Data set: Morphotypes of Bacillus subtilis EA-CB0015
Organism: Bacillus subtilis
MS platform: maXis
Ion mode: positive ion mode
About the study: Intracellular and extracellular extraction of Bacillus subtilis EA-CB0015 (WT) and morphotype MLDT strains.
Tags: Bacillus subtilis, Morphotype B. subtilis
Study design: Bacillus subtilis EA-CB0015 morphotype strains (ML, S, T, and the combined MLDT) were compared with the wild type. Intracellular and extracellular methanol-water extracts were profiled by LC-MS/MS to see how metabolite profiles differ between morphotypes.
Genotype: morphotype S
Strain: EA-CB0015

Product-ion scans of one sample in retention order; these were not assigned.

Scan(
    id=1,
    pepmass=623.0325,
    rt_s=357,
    Mz=[540.0056, 623.0324, 477.9878, 558.0166, 393.9692, 475.9930, 455.9867, 415.9697, 413.9760, 331.9535, 541.0090, 351.9573, 457.9853, 289.9424],
    int=[100.00, 79.82, 40.90, 30.21, 27.07, 21.17, 20.08, 16.35, 16.21, 14.10, 12.49, 8.09, 7.73, 6.85]
)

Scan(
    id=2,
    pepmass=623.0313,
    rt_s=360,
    Mz=[540.0054, 623.0299, 477.9887, 558.0155, 475.9951, 393.9706, 455.9869, 415.9720, 331.9533, 413.9754, 541.0062, 289.9424, 351.9616, 311.9466],
    int=[100.00, 93.47, 42.98, 27.05, 25.19, 24.24, 20.44, 15.53, 14.23, 14.17, 10.67, 8.61, 7.81, 5.62]
)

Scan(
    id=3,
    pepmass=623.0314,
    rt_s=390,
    Mz=[540.0040, 623.0302, 477.9875, 558.0172, 475.9933, 393.9673, 455.9856, 415.9727, 413.9750, 331.9528, 351.9579, 541.0101, 395.9623, 289.9409],
    int=[100.00, 91.59, 49.29, 37.68, 27.23, 26.83, 22.13, 19.16, 17.38, 16.57, 13.44, 13.44, 8.01, 8.00]
)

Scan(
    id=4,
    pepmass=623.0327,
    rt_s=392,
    Mz=[540.0048, 623.0328, 477.9878, 558.0148, 475.9918, 393.9697, 455.9846, 413.9747, 415.9705, 331.9505, 541.0087, 351.9585, 289.9422, 457.9818],
    int=[100.00, 72.50, 35.74, 32.82, 21.96, 21.22, 19.60, 17.14, 14.81, 11.08, 10.80, 7.57, 6.87, 6.49]
)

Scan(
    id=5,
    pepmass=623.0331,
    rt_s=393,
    Mz=[540.0073, 623.0345, 477.9883, 558.0169, 393.9698, 475.9947, 455.9883, 413.9755, 415.9739, 541.0109, 331.9511, 351.9599, 289.9445, 457.9828],
    int=[100.00, 86.12, 45.32, 35.92, 25.47, 24.57, 23.96, 19.04, 16.67, 12.83, 12.47, 11.09, 9.90, 7.17]
)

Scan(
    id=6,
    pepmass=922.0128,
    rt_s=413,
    Mz=[922.0121, 246.9698, 332.2193, 243.1121, 849.7611, 569.0771, 548.1805, 194.1162, 616.8135, 644.0396, 322.7386, 360.1367, 376.1844, 663.1521],
    int=[100.00, 4.58, 4.58, 4.39, 4.32, 4.06, 3.80, 3.67, 3.67, 3.67, 3.54, 3.54, 3.54, 3.54]
)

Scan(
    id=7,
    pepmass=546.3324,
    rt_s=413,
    Mz=[375.1704, 319.1078, 376.1769, 431.2293, 263.0442, 487.2943, 322.9301, 256.8939, 95.0501, 164.9204, 359.2337, 431.1895, 197.0168, 235.0166],
    int=[100.00, 36.11, 21.18, 17.38, 16.54, 9.57, 5.28, 5.07, 4.93, 4.93, 4.93, 4.79, 4.71, 4.71]
)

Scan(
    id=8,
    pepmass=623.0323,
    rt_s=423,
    Mz=[540.0062, 623.0311, 477.9882, 558.0169, 475.9930, 393.9680, 455.9872, 413.9753, 415.9742, 541.0070, 331.9537, 351.9594, 289.9398, 457.9831],
    int=[100.00, 68.88, 38.22, 32.23, 23.73, 20.52, 17.92, 16.01, 14.22, 12.50, 12.21, 10.13, 6.81, 6.30]
)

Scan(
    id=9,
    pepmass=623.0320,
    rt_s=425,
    Mz=[540.0059, 623.0322, 477.9884, 558.0168, 393.9705, 455.9865, 475.9933, 415.9710, 413.9764, 331.9531, 351.9587, 541.0094, 289.9416, 457.9818],
    int=[100.00, 78.50, 42.16, 33.17, 27.72, 27.31, 23.87, 15.79, 14.77, 13.70, 10.95, 10.71, 8.78, 7.60]
)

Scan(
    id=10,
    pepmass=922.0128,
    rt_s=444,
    Mz=[922.0137, 790.0042, 175.9965, 183.0357, 573.4134, 181.0882, 255.0436, 246.9250, 429.1098, 360.2112, 899.4568, 177.0854, 303.2181],
    int=[100.00, 8.01, 5.88, 5.36, 5.22, 4.78, 4.78, 4.19, 4.11, 4.04, 3.97, 3.89, 3.89]
)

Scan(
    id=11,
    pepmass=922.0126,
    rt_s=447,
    Mz=[922.0154, 291.9297, 395.9483, 298.2600, 869.0899, 315.2148],
    int=[100.00, 6.96, 5.74, 5.57, 5.39, 4.96]
)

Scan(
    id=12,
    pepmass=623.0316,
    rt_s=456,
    Mz=[540.0049, 623.0319, 477.9896, 558.0166, 475.9945, 455.9849, 393.9690, 415.9701, 331.9537, 413.9731, 541.0051, 351.9607, 457.9792, 559.0235],
    int=[100.00, 84.49, 41.15, 33.32, 27.37, 24.38, 22.12, 16.12, 15.83, 14.71, 14.33, 9.70, 9.19, 7.09]
)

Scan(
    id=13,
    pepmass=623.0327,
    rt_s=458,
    Mz=[540.0045, 623.0328, 477.9889, 558.0147, 475.9917, 393.9701, 415.9732, 455.9868, 413.9771, 541.0068, 331.9510, 289.9412, 351.9633, 457.9781],
    int=[100.00, 94.89, 31.28, 27.16, 23.45, 22.04, 20.08, 18.51, 15.10, 12.02, 11.54, 7.92, 7.48, 6.47]
)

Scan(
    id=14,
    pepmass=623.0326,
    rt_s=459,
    Mz=[540.0054, 623.0310, 477.9883, 558.0181, 393.9705, 475.9929, 455.9860, 413.9771, 415.9719, 331.9525, 351.9575, 541.0085, 289.9421, 457.9777],
    int=[100.00, 71.91, 39.22, 30.05, 23.13, 21.94, 18.10, 15.25, 14.77, 11.97, 10.35, 9.11, 8.13, 7.36]
)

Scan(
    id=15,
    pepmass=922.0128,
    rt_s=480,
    Mz=[922.0200, 285.8159, 523.4899, 349.2632, 238.0750, 402.7353, 268.1248, 190.1041, 444.7198, 537.4422, 376.0351, 461.9165, 789.9838, 468.2295],
    int=[100.00, 8.29, 7.29, 6.93, 6.74, 6.56, 6.11, 5.83, 5.83, 5.56, 5.20, 5.20, 5.11, 4.92]
)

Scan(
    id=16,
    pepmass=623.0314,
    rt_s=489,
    Mz=[540.0069, 623.0323, 477.9875, 558.0150, 475.9934, 393.9713, 455.9865, 415.9710, 331.9516, 413.9785, 541.0049, 351.9605, 289.9405, 353.9576],
    int=[100.00, 86.83, 38.86, 34.61, 27.94, 26.83, 22.42, 15.55, 14.47, 14.35, 10.57, 9.75, 7.60, 6.33]
)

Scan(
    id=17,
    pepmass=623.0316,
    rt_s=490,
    Mz=[540.0049, 623.0314, 477.9883, 558.0175, 393.9709, 475.9908, 455.9847, 413.9747, 541.0118, 331.9528, 415.9724, 351.9569, 329.9582, 289.9434],
    int=[100.00, 94.04, 45.81, 35.58, 28.02, 27.40, 22.78, 20.49, 17.37, 16.20, 15.33, 9.43, 7.97, 7.39]
)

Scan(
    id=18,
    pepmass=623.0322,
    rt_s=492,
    Mz=[540.0071, 623.0323, 477.9894, 558.0169, 475.9934, 393.9705, 455.9869, 413.9766, 331.9510, 415.9730, 351.9611, 541.0132, 457.9839, 289.9410],
    int=[100.00, 81.98, 42.22, 36.60, 26.25, 25.48, 20.79, 20.36, 14.18, 13.93, 12.33, 10.56, 8.19, 7.21]
)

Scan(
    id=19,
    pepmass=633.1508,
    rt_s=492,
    Mz=[633.1494, 357.0692, 287.0038, 356.0659, 223.0644, 225.0474, 301.0640, 355.0688, 226.0497, 300.0686, 358.0703, 299.0583, 305.0228, 285.0139],
    int=[100.00, 14.49, 13.66, 11.31, 10.92, 10.68, 9.80, 9.01, 8.62, 8.57, 7.50, 6.95, 5.44, 5.14]
)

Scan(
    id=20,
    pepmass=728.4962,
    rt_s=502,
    Mz=[195.0006, 117.0958, 190.9026, 538.4916, 728.4927, 123.0382, 537.4748, 328.2651, 147.0837, 397.1788, 164.0078, 366.0739, 264.8308, 346.7869],
    int=[100.00, 15.67, 15.27, 12.77, 9.78, 9.28, 9.18, 7.29, 7.18, 6.99, 6.79, 6.59, 6.49, 6.29]
)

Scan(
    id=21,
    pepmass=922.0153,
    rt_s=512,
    Mz=[922.0143, 190.8934, 284.8086, 295.1184, 191.8980, 444.3145, 357.0311, 371.8293, 251.1291, 225.1085, 287.0873, 359.0164, 753.4666, 477.3254],
    int=[100.00, 10.63, 10.41, 10.19, 5.53, 5.46, 5.02, 5.02, 4.95, 4.66, 4.51, 4.51, 4.44, 4.29]
)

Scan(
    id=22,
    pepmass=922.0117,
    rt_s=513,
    Mz=[922.0104, 144.0659, 551.5000, 224.0939, 337.1676, 193.0833, 323.2312, 190.9043, 371.2476, 175.1484, 282.8360, 442.0117, 520.3636, 239.0854],
    int=[100.00, 5.88, 5.56, 5.24, 5.08, 4.93, 4.93, 4.61, 4.45, 4.37, 4.37, 4.37, 4.37, 4.29]
)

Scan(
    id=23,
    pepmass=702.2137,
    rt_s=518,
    Mz=[355.0671, 299.0600, 223.0630, 359.0279, 356.0684, 285.0066, 429.0891, 357.0689, 300.0587, 225.0392, 371.0981, 301.0547, 361.0226, 297.0770],
    int=[100.00, 74.51, 73.44, 57.13, 46.68, 45.58, 33.64, 28.22, 19.93, 19.14, 17.35, 15.21, 15.16, 14.27]
)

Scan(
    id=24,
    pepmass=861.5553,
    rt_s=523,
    Mz=[415.1765, 471.2377, 527.3007, 528.2999, 472.2376, 416.1798, 163.1126, 619.2892, 583.3594, 675.3522, 417.1772, 731.4182, 149.0598, 563.2223],
    int=[100.00, 98.14, 91.85, 36.74, 27.39, 17.35, 16.97, 14.45, 11.47, 11.36, 10.38, 10.22, 9.39, 8.41]
)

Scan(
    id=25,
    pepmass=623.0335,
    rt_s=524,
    Mz=[540.0069, 623.0334, 477.9908, 558.0161, 475.9920, 455.9905, 393.9720, 415.9704, 413.9780, 331.9527, 541.0097, 291.9398, 289.9418, 351.9572],
    int=[100.00, 99.36, 46.44, 37.66, 30.76, 24.95, 24.66, 15.93, 13.68, 13.01, 11.38, 8.81, 8.36, 7.36]
)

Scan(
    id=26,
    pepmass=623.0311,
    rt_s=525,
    Mz=[540.0056, 623.0324, 477.9886, 558.0159, 393.9691, 475.9926, 455.9871, 415.9709, 413.9766, 541.0037, 331.9526, 351.9577, 289.9434, 478.9880],
    int=[100.00, 91.37, 43.09, 33.75, 27.92, 27.46, 20.68, 17.62, 17.40, 13.64, 13.27, 9.01, 8.00, 7.29]
)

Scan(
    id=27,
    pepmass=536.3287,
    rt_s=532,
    Mz=[309.1054, 253.0421, 365.1665, 310.1092, 366.1697, 254.0468, 421.2287, 271.0555, 282.2791, 383.1828, 147.1165, 327.1150, 499.2809, 367.1742],
    int=[100.00, 88.96, 70.12, 14.00, 12.83, 12.77, 9.74, 8.70, 8.45, 5.30, 5.16, 4.43, 3.26, 2.63]
)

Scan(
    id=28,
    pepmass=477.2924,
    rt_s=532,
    Mz=[253.0412, 309.1056, 147.1168, 365.1697, 254.0453, 310.1044, 271.0534, 177.0132, 307.1077, 366.1665],
    int=[100.00, 38.92, 13.45, 13.26, 10.60, 7.48, 4.80, 3.09, 2.99, 2.69]
)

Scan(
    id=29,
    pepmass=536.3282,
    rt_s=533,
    Mz=[309.1060, 253.0432, 365.1687, 282.2782, 366.1684, 147.1173, 271.0567, 421.2282, 283.2808, 281.2925, 254.0458, 310.1075, 311.1166, 177.0074],
    int=[100.00, 82.57, 82.28, 38.31, 30.93, 15.08, 10.22, 8.86, 8.64, 8.59, 7.84, 7.45, 6.26, 5.73]
)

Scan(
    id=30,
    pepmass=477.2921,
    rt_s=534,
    Mz=[253.0419, 309.1035, 254.0457, 365.1697, 147.1177, 310.1001, 177.0121, 211.0760, 154.0069, 391.1579, 245.2369, 312.1758, 224.0959, 307.1062],
    int=[100.00, 39.43, 13.78, 13.15, 11.03, 9.83, 6.71, 6.52, 6.43, 5.88, 5.61, 5.61, 5.51, 5.42]
)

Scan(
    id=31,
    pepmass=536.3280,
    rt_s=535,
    Mz=[365.1662, 309.1040, 282.2792, 253.0418, 310.1059, 366.1733, 311.1155, 365.1222, 327.1121, 254.0429, 318.7960, 307.1083, 147.1188, 281.2953],
    int=[100.00, 92.72, 85.16, 81.49, 31.32, 19.04, 13.79, 13.44, 12.72, 12.46, 10.41, 9.70, 9.34, 9.25]
)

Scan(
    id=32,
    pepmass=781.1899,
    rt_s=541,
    Mz=[781.1877, 355.0620, 360.0233, 357.0678, 299.0569, 223.0640, 300.0669, 287.0128, 356.0603, 225.0410, 226.0652, 286.9915, 285.0162, 302.0594],
    int=[100.00, 28.34, 18.38, 18.33, 17.59, 14.03, 12.54, 11.05, 8.58, 8.03, 7.78, 7.73, 7.63, 6.44]
)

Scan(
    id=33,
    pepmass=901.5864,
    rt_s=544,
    Mz=[901.5876, 645.3470, 195.0046, 299.2695, 537.4867, 538.4860, 659.3589, 146.0536, 300.2644, 398.1069, 241.1009, 398.0394, 137.0573, 117.0878],
    int=[100.00, 15.09, 10.66, 8.07, 8.07, 6.23, 5.83, 4.77, 4.71, 4.49, 4.43, 4.15, 4.10, 4.04]
)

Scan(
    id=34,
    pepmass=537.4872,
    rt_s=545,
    Mz=[282.2776, 365.1681, 253.0422, 283.2788, 309.1019, 366.1617, 281.2965, 310.1064, 137.1329, 363.1713, 336.8040, 312.1465, 327.1233, 381.8009],
    int=[100.00, 35.84, 28.49, 17.92, 17.43, 10.19, 10.09, 9.60, 8.81, 8.72, 8.42, 8.33, 7.84, 7.54]
)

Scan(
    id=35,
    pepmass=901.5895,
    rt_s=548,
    Mz=[901.5842, 645.3470, 659.3504, 190.8994, 195.0038, 660.3534, 646.3484, 313.2827, 300.2665, 314.2804, 299.2518, 539.4791, 193.0877, 673.3774],
    int=[100.00, 15.67, 4.81, 4.59, 4.59, 4.48, 3.31, 3.24, 3.12, 2.95, 2.26, 2.15, 2.04, 1.88]
)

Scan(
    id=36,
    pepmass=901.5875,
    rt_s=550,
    Mz=[901.5872, 194.9994, 645.3536, 731.4789, 328.1411, 307.2959, 238.1051, 258.8800, 387.1269, 179.0793, 175.0971, 205.0666, 262.8955, 631.3105],
    int=[100.00, 30.37, 11.80, 7.67, 7.37, 7.26, 6.76, 6.66, 6.46, 6.36, 6.26, 6.16, 6.16, 6.05]
)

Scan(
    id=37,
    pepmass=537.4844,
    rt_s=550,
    Mz=[282.2793, 299.2993, 283.2845, 309.0994, 381.8007, 365.1606, 281.2904, 426.7945, 226.8879, 253.0427, 252.0554, 277.1426, 499.2767, 208.0182],
    int=[100.00, 22.72, 22.00, 21.48, 19.21, 18.30, 14.07, 13.16, 10.38, 8.73, 7.60, 7.50, 7.30, 6.99]
)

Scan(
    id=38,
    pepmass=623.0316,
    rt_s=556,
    Mz=[540.0056, 623.0314, 477.9858, 558.0157, 475.9973, 393.9677, 455.9868, 331.9525, 351.9587, 413.9779, 541.0101, 415.9733, 289.9419, 290.9241],
    int=[100.00, 82.31, 40.23, 34.66, 27.41, 23.82, 22.86, 15.64, 15.15, 14.74, 13.79, 13.59, 10.45, 8.01]
)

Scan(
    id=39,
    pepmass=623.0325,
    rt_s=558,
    Mz=[540.0059, 623.0323, 477.9897, 558.0151, 393.9695, 475.9938, 455.9870, 331.9527, 413.9751, 415.9709, 541.0092, 351.9590, 457.9795, 289.9435],
    int=[100.00, 73.28, 44.97, 32.18, 28.70, 27.38, 16.81, 16.15, 15.71, 14.70, 12.72, 9.88, 7.61, 7.29]
)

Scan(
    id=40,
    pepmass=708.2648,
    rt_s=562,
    Mz=[667.2355, 669.2349, 668.2357, 433.1304, 551.3239, 537.4894, 651.2158, 495.2602, 671.2077, 652.2022, 668.1725, 333.0273, 333.0691, 670.2557],
    int=[100.00, 50.59, 21.41, 14.05, 12.59, 11.52, 11.03, 10.62, 10.62, 10.38, 9.39, 8.83, 8.66, 8.09]
)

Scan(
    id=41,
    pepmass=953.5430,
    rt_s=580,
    Mz=[563.2270, 619.2953, 675.3544, 564.2281, 731.4114, 163.1127, 732.4260, 676.3577, 415.1773, 620.2960, 730.3054, 107.0485, 565.2351, 205.1179],
    int=[100.00, 54.98, 45.97, 37.21, 31.49, 26.44, 22.28, 22.07, 18.10, 16.02, 10.97, 10.23, 9.76, 9.15]
)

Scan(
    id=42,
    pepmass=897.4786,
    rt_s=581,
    Mz=[563.2244, 619.2881, 675.3602, 163.1132, 415.1752, 620.2975, 676.3519, 564.2322, 205.1258, 416.1668, 231.1001, 513.2523, 767.3559, 565.2313],
    int=[100.00, 26.20, 24.32, 19.41, 19.41, 16.56, 16.42, 16.33, 9.63, 8.17, 7.80, 6.97, 6.65, 5.78]
)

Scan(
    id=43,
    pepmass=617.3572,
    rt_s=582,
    Mz=[615.5776, 219.1732, 336.1264, 259.1609, 260.1756, 203.1029, 338.1144, 558.0103, 220.1776, 203.1433, 614.5440, 207.0616, 232.1849, 235.0524],
    int=[100.00, 50.15, 32.47, 21.96, 16.24, 15.53, 15.53, 10.31, 9.50, 9.30, 8.48, 8.37, 8.07, 7.35]
)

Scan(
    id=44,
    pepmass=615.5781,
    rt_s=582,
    Mz=[615.5747, 169.0951, 219.1733, 203.1393, 203.1143, 259.1780, 223.0953, 181.0820, 197.0866, 239.0676, 227.1292, 250.0516, 153.0900, 95.0885],
    int=[100.00, 10.15, 9.77, 8.80, 7.89, 7.89, 6.62, 6.54, 6.54, 6.54, 6.16, 5.79, 5.56, 5.41]
)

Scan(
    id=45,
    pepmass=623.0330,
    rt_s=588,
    Mz=[540.0049, 623.0322, 477.9911, 558.0127, 393.9691, 413.9811, 475.9922, 455.9843, 415.9699, 331.9536, 351.9649, 541.0077, 287.9465, 333.9430],
    int=[100.00, 67.68, 37.16, 34.59, 23.01, 22.10, 21.13, 14.30, 12.98, 10.94, 8.99, 8.97, 8.06, 7.09]
)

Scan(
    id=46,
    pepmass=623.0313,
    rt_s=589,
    Mz=[540.0034, 623.0318, 393.9675, 477.9855, 455.9862, 558.0149, 413.9792, 541.0000, 331.9522, 287.9510, 475.9972, 415.9745, 333.9463, 353.9523],
    int=[100.00, 80.40, 29.78, 29.46, 24.30, 22.64, 14.02, 11.22, 10.69, 10.31, 10.01, 9.56, 9.16, 8.89]
)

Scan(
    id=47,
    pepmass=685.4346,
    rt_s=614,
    Mz=[685.4351],
    int=[100.00]
)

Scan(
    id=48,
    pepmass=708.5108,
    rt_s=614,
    Mz=[551.3269, 495.2647, 607.3893, 663.4521, 608.3936, 552.3319, 496.2690, 664.4543, 439.2019, 553.3322, 609.3959, 440.2081, 497.2703, 665.4563],
    int=[100.00, 93.36, 76.71, 38.92, 31.69, 30.86, 27.49, 20.69, 19.82, 7.36, 6.66, 4.78, 4.61, 4.15]
)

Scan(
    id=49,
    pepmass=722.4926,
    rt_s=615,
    Mz=[685.4349, 495.2647, 551.3271, 607.3903, 552.3295, 663.4533, 496.2680, 608.3923, 439.2027, 686.4374, 664.4579, 609.3964, 440.2025],
    int=[100.00, 36.38, 33.81, 25.49, 13.28, 12.32, 11.72, 11.40, 8.91, 6.63, 5.56, 2.54, 2.41]
)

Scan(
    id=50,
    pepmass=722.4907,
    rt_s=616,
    Mz=[685.4352, 551.3278, 495.2643, 607.3904, 552.3311, 608.3942, 663.4538, 496.2660, 439.2028, 664.4562, 686.4369, 553.3371, 609.3956, 497.2721],
    int=[100.00, 38.31, 38.16, 25.32, 13.59, 12.57, 12.08, 10.58, 9.08, 7.46, 6.26, 3.24, 2.47, 2.32]
)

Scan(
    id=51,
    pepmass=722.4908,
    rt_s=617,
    Mz=[685.4353, 495.2663, 551.3290, 607.3929, 496.2654, 663.4512, 552.3306, 439.2037, 608.3961, 664.4581, 686.4395, 497.2707, 553.3378, 440.2057],
    int=[100.00, 39.11, 31.93, 20.70, 12.78, 11.46, 11.40, 8.53, 7.72, 5.96, 5.31, 2.26, 2.22, 2.05]
)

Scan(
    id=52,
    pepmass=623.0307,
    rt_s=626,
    Mz=[540.0059, 623.0364, 477.9909, 393.9709, 558.0230, 560.5247, 475.9905, 413.9745, 559.5104, 455.9867, 541.0034, 310.0140, 561.5279, 409.1477],
    int=[100.00, 77.66, 46.51, 36.43, 29.71, 23.90, 22.99, 17.82, 16.02, 15.37, 13.30, 12.40, 11.49, 11.37]
)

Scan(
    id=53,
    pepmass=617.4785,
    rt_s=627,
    Mz=[559.5165, 560.5161, 615.5767, 561.5295, 171.0334, 319.1793, 615.5436, 323.1546, 132.9877, 305.1675, 209.0754, 184.8886, 539.9872, 432.8805],
    int=[100.00, 47.78, 6.15, 4.84, 3.78, 3.49, 3.49, 3.39, 3.34, 3.29, 3.24, 3.15, 3.15, 3.10]
)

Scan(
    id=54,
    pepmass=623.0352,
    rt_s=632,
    Mz=[540.0143, 623.0372, 558.0198, 477.9917, 393.9650, 290.9328, 455.9808, 475.9905, 411.9938, 209.0803, 329.9563, 413.9853, 391.9651, 331.9583],
    int=[100.00, 84.23, 56.66, 44.57, 43.62, 22.74, 21.69, 21.16, 14.46, 13.80, 13.54, 13.27, 13.14, 12.88]
)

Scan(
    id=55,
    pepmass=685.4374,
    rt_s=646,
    Mz=[685.4359, 367.1685, 159.0465, 559.5273, 363.2140, 237.1156, 179.9796, 251.1124, 119.0840, 189.0590, 233.1145, 250.8406, 175.0320, 229.0993],
    int=[100.00, 7.79, 7.06, 6.82, 6.65, 6.17, 6.01, 5.84, 5.68, 5.68, 5.52, 5.44, 5.36, 5.36]
)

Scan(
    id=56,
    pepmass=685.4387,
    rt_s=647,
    Mz=[685.4339, 237.1055, 397.1855, 253.0899, 174.0460, 334.0149, 683.3541, 177.0522, 176.0675, 190.0249, 321.1414, 514.2812, 172.0156, 132.9858],
    int=[100.00, 6.20, 6.07, 5.82, 4.92, 4.79, 4.79, 4.54, 4.41, 4.35, 4.35, 4.35, 4.28, 4.22]
)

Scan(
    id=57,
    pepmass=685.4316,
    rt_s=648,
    Mz=[685.4357, 395.2167, 311.0028, 151.1125, 231.0536, 112.0795, 367.1591, 413.1677, 447.0641, 121.0456, 375.1778, 393.1498, 313.1793, 328.0141],
    int=[100.00, 6.68, 6.60, 6.14, 6.14, 6.06, 5.91, 5.60, 5.60, 5.53, 5.53, 5.53, 5.37, 5.37]
)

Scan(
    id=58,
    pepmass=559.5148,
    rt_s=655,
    Mz=[559.5123, 132.9888, 217.0740, 195.1021, 366.9684, 99.0481, 150.9346, 277.0990, 219.0082, 447.1724, 479.3286, 269.1356, 357.1859, 267.1150],
    int=[100.00, 13.99, 8.64, 8.54, 7.60, 6.57, 6.29, 6.29, 6.20, 6.20, 6.10, 6.01, 6.01, 5.91]
)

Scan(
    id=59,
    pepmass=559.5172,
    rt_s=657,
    Mz=[559.5157, 172.1281, 193.0827, 158.9625, 190.8660, 184.9825, 359.2264, 277.1579, 133.9809, 403.2759, 223.0928, 222.0214, 263.0872, 351.1724],
    int=[100.00, 5.93, 5.66, 5.26, 4.99, 4.93, 4.86, 4.79, 4.66, 4.66, 4.53, 4.46, 4.46, 4.39]
)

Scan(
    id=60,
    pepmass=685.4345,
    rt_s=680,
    Mz=[685.4363, 176.0681, 135.0059, 323.1192, 323.1665, 245.0793, 137.0416, 177.1693, 311.1407, 321.1554, 268.0533, 263.1666, 309.1318, 447.2334],
    int=[100.00, 11.82, 9.38, 8.98, 8.20, 7.91, 7.32, 7.32, 7.32, 6.64, 6.54, 6.45, 6.35, 6.25]
)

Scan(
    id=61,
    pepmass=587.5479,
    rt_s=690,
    Mz=[587.5474],
    int=[100.00]
)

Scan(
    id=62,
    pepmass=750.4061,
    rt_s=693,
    Mz=[709.3816, 711.3793, 710.3845, 712.3792, 349.2027, 226.9471, 693.3535, 307.1578, 308.1511, 317.2136, 176.0632, 685.4454, 242.9263, 392.8779],
    int=[100.00, 55.71, 43.82, 17.07, 4.09, 4.02, 3.73, 3.25, 2.89, 2.89, 2.85, 2.85, 2.78, 2.67]
)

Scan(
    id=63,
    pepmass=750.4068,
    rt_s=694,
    Mz=[709.3796, 710.3846, 711.3853, 712.3866, 713.3893, 709.2908, 750.3978, 694.3591, 710.2429, 653.3196],
    int=[100.00, 50.29, 48.68, 12.68, 3.60, 3.43, 3.07, 2.24, 2.11, 2.09]
)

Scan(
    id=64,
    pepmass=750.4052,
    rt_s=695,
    Mz=[709.3795, 711.3796, 710.3813, 712.3815, 709.3074, 750.4115, 693.3494, 176.0683],
    int=[100.00, 46.07, 37.43, 18.74, 6.23, 3.57, 2.12, 2.05]
)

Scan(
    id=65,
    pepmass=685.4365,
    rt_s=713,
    Mz=[685.4352, 209.0777, 363.1797, 285.0681, 139.0617, 280.9962, 192.0338, 383.2021, 140.9751, 391.1913, 153.0518, 615.5939, 188.0389, 311.2955],
    int=[100.00, 11.11, 11.02, 7.65, 7.20, 7.01, 6.92, 6.56, 6.46, 6.38, 6.19, 6.01, 5.83, 5.65]
)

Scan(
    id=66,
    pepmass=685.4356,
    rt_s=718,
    Mz=[685.4393, 619.5293, 620.5219, 226.9541, 619.4667, 132.9852, 219.0694, 231.0557, 309.1684, 175.0201, 583.4228, 179.1110, 217.0299, 97.0345],
    int=[100.00, 25.88, 13.18, 11.52, 8.12, 8.04, 7.13, 6.80, 6.38, 6.30, 5.89, 5.80, 5.80, 5.72]
)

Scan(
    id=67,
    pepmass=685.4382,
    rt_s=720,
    Mz=[685.4396, 619.5309, 193.0875, 123.0435, 132.9797, 167.0596, 620.5197, 197.0810, 323.1870, 399.2004, 207.1222, 226.9605, 199.0546, 209.0967],
    int=[100.00, 47.12, 6.43, 5.91, 5.85, 5.53, 5.46, 5.01, 4.88, 4.88, 4.82, 4.82, 4.75, 4.75]
)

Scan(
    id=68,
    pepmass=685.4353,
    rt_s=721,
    Mz=[685.4369, 619.5301, 123.0461, 620.5049, 311.1375, 175.0312, 295.1227, 209.0803, 401.1927, 177.0540, 346.4252, 145.0869, 311.0054, 235.9112],
    int=[100.00, 43.90, 10.31, 9.52, 7.32, 6.84, 6.84, 6.61, 6.37, 6.29, 6.06, 5.98, 5.90, 5.82]
)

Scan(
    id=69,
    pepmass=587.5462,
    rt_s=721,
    Mz=[587.5458, 209.0777, 213.0110, 320.2378, 158.9681, 329.1719, 352.1242, 325.1599, 367.1740, 269.0020, 247.0902, 101.0647, 199.0139, 520.2318],
    int=[100.00, 7.26, 6.37, 6.22, 6.07, 6.07, 5.84, 5.62, 5.54, 5.39, 5.32, 5.17, 5.17, 5.09]
)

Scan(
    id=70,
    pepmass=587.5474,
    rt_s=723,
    Mz=[587.5496, 197.0782, 158.9612, 176.0361, 184.9821, 341.0801, 383.2065, 441.1940, 367.1720, 237.1203, 211.0890, 138.0662, 209.0783, 558.0180],
    int=[100.00, 10.85, 7.14, 5.67, 5.39, 5.39, 5.32, 4.69, 4.62, 4.55, 4.48, 4.34, 4.34, 4.34]
)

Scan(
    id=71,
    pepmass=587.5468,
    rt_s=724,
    Mz=[587.5434, 216.9238, 158.9739, 184.9843, 197.0773, 181.0856, 277.0938, 305.1326, 388.1425, 266.0600, 191.0539, 198.0200, 277.1690, 205.0331],
    int=[100.00, 6.54, 5.26, 5.00, 4.87, 4.75, 4.75, 4.62, 4.62, 4.55, 4.36, 4.36, 4.36, 4.30]
)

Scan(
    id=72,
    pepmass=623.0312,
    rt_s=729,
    Mz=[623.0341, 540.0067, 558.0198, 477.9838, 393.9681, 475.9954, 455.9806, 415.9739, 331.9583, 541.0030, 373.9596, 290.9261, 248.9762, 351.9629],
    int=[100.00, 88.64, 51.23, 42.26, 34.96, 30.67, 22.31, 18.80, 18.19, 16.95, 14.32, 14.23, 13.35, 13.35]
)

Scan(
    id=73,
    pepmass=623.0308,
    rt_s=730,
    Mz=[540.0063, 623.0330, 477.9885, 558.0118, 475.9974, 393.9714, 455.9853, 413.9745, 541.0090, 331.9534, 539.9300, 184.8924, 415.9688, 269.9291],
    int=[100.00, 79.94, 61.82, 31.67, 31.53, 30.66, 22.51, 18.74, 15.97, 13.95, 13.55, 12.33, 12.06, 11.66]
)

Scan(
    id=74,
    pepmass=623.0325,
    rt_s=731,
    Mz=[623.0306, 540.0048, 477.9864, 558.0149, 393.9691, 455.9800, 413.9751, 415.9738, 475.9933, 541.0065, 226.9480, 331.9584, 329.9537, 269.9394],
    int=[100.00, 84.16, 43.43, 37.81, 22.19, 18.13, 17.78, 17.21, 16.55, 14.40, 14.19, 12.29, 9.94, 9.17]
)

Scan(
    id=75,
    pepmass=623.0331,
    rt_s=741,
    Mz=[540.0052, 623.0323, 477.9889, 558.0170, 393.9691, 413.9735, 415.9697, 475.9901, 331.9549, 351.9607, 455.9894, 290.9288, 541.0120, 289.9408],
    int=[100.00, 96.09, 44.33, 31.78, 23.46, 16.26, 15.67, 15.46, 14.25, 13.17, 12.34, 9.01, 8.85, 7.87]
)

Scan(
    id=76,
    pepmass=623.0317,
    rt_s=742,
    Mz=[540.0046, 623.0325, 477.9872, 393.9706, 558.0167, 475.9920, 455.9847, 331.9527, 413.9775, 541.0168, 415.9718, 457.9814, 289.9423, 351.9618],
    int=[100.00, 83.78, 48.73, 36.67, 33.62, 28.50, 23.58, 20.14, 19.30, 16.07, 13.33, 11.44, 10.29, 8.89]
)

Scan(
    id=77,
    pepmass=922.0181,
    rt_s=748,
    Mz=[922.0088, 622.0334, 677.9838, 841.4698, 845.0485, 237.0235, 729.9298, 118.0886, 318.8623, 596.1322, 677.8773, 827.5295, 723.3659],
    int=[100.00, 10.75, 6.27, 5.47, 5.27, 5.01, 4.94, 4.81, 4.61, 4.00, 3.94, 3.87, 3.74]
)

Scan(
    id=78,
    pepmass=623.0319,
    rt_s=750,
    Mz=[540.0060, 623.0317, 477.9896, 558.0173, 393.9694, 475.9914, 455.9865, 413.9767, 331.9516, 415.9712, 541.0085, 351.9567, 457.9802, 373.9614],
    int=[100.00, 88.65, 40.48, 31.65, 26.94, 25.17, 22.55, 16.42, 13.90, 13.69, 12.91, 9.28, 6.79, 6.50]
)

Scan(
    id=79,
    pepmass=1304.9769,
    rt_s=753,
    Mz=[701.9643, 683.9518, 703.9591, 711.9662, 582.0189, 681.9589, 702.9659, 685.9528, 602.0159, 713.9519, 724.9877, 704.9797, 663.9271, 637.9556],
    int=[100.00, 39.65, 38.84, 22.45, 15.39, 14.42, 14.05, 9.17, 6.86, 6.33, 5.83, 5.12, 4.64, 3.80]
)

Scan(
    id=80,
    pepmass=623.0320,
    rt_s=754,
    Mz=[540.0064, 623.0324, 477.9890, 558.0173, 455.9874, 393.9707, 475.9928, 415.9705, 413.9776, 541.0103, 331.9521, 351.9604, 289.9429, 457.9856],
    int=[100.00, 97.56, 41.23, 36.19, 20.51, 20.30, 19.78, 15.64, 14.64, 11.81, 11.09, 10.49, 6.69, 6.46]
)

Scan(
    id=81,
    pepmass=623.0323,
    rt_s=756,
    Mz=[540.0070, 623.0311, 477.9902, 558.0182, 475.9941, 393.9703, 455.9875, 413.9782, 541.0085, 331.9533, 415.9755, 351.9610, 289.9437, 457.9854],
    int=[100.00, 96.73, 37.32, 30.25, 21.40, 20.11, 18.39, 12.87, 12.49, 10.77, 10.74, 7.49, 6.68, 5.74]
)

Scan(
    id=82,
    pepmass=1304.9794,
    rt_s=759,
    Mz=[701.9630, 683.9549, 703.9634, 685.9461, 681.9596, 711.9644, 702.9628, 582.0180, 704.9654, 602.0289, 713.9532, 684.9528, 724.9758, 663.9434],
    int=[100.00, 37.72, 33.57, 15.67, 15.43, 15.37, 13.27, 13.13, 6.51, 6.39, 6.18, 4.97, 4.01, 3.07]
)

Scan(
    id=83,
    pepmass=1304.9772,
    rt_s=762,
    Mz=[701.9626, 703.9587, 683.9490, 702.9666, 711.9557, 681.9533, 685.9493, 582.0132, 602.0223, 713.9541, 704.9675, 684.9526, 663.9423, 637.9399],
    int=[100.00, 42.80, 38.16, 17.70, 14.45, 14.14, 13.98, 9.83, 8.04, 5.44, 5.24, 5.18, 4.56, 3.87]
)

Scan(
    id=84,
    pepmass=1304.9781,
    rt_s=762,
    Mz=[701.9631, 703.9626, 683.9482, 711.9584, 681.9554, 702.9579, 582.0184, 685.9464, 602.0163, 704.9716, 713.9521, 663.9430, 684.9475, 599.9360],
    int=[100.00, 41.21, 28.08, 16.69, 14.33, 13.43, 9.71, 7.73, 7.35, 6.24, 5.87, 5.26, 4.75, 4.13]
)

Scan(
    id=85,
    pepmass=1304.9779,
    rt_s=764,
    Mz=[701.9600, 703.9591, 683.9546, 681.9508, 711.9617, 702.9618, 685.9570, 582.0195, 602.0247, 713.9599, 661.9628, 637.9497, 704.9652, 724.9751],
    int=[100.00, 37.67, 29.22, 15.91, 14.37, 14.33, 12.89, 12.37, 7.58, 5.53, 4.45, 4.26, 4.20, 3.37]
)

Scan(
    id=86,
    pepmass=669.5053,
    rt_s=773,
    Mz=[622.0312, 623.0316, 540.0106, 602.0225, 624.0413, 582.0087, 435.2066, 476.0014, 167.0391, 625.0125, 290.0153, 161.0162, 173.9846, 455.9782],
    int=[100.00, 18.09, 14.44, 12.51, 5.06, 3.53, 2.44, 2.44, 2.29, 2.22, 2.18, 2.15, 2.15, 2.15]
)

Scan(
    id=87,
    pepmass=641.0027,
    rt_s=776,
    Mz=[602.0229, 617.9521, 556.6573, 145.0566, 539.9796, 324.9002, 361.9308, 582.0266, 435.9744, 622.0286, 531.5991],
    int=[100.00, 12.87, 12.35, 11.13, 10.61, 10.44, 10.26, 10.09, 9.91, 9.91, 9.74]
)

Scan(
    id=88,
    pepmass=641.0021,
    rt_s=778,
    Mz=[602.0172, 603.0252, 582.0173, 623.0396, 517.9825, 601.8896, 638.0081, 394.8302, 500.8521, 641.0079, 198.9704],
    int=[100.00, 28.56, 27.25, 17.80, 16.92, 15.16, 14.06, 13.62, 12.96, 12.74, 12.52]
)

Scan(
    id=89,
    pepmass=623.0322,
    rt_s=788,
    Mz=[540.0059, 623.0310, 477.9886, 558.0162, 393.9698, 475.9931, 455.9871, 413.9747, 541.0090, 415.9711, 331.9541, 351.9591, 289.9424, 457.9836],
    int=[100.00, 84.13, 39.98, 31.22, 22.71, 21.26, 18.87, 16.23, 13.95, 13.77, 12.86, 9.00, 6.69, 6.05]
)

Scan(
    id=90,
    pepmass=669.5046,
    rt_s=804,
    Mz=[622.0287, 602.0198, 540.0068, 623.0491, 623.0219, 603.0262, 558.0129, 624.0449, 333.9550, 588.9705, 478.9706, 622.1736, 329.9318, 621.7892],
    int=[100.00, 26.25, 13.07, 11.02, 10.69, 7.32, 6.99, 6.49, 6.17, 6.17, 5.84, 5.67, 5.35, 5.26]
)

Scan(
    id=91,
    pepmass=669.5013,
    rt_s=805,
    Mz=[622.0280, 602.0236, 623.0237, 621.9763, 540.0081, 438.7842, 477.9863, 268.9113, 558.0331, 480.8779, 475.9992, 539.9710, 641.0255],
    int=[100.00, 26.37, 23.41, 15.64, 9.47, 6.85, 6.85, 5.75, 5.33, 5.24, 5.16, 4.65, 4.48]
)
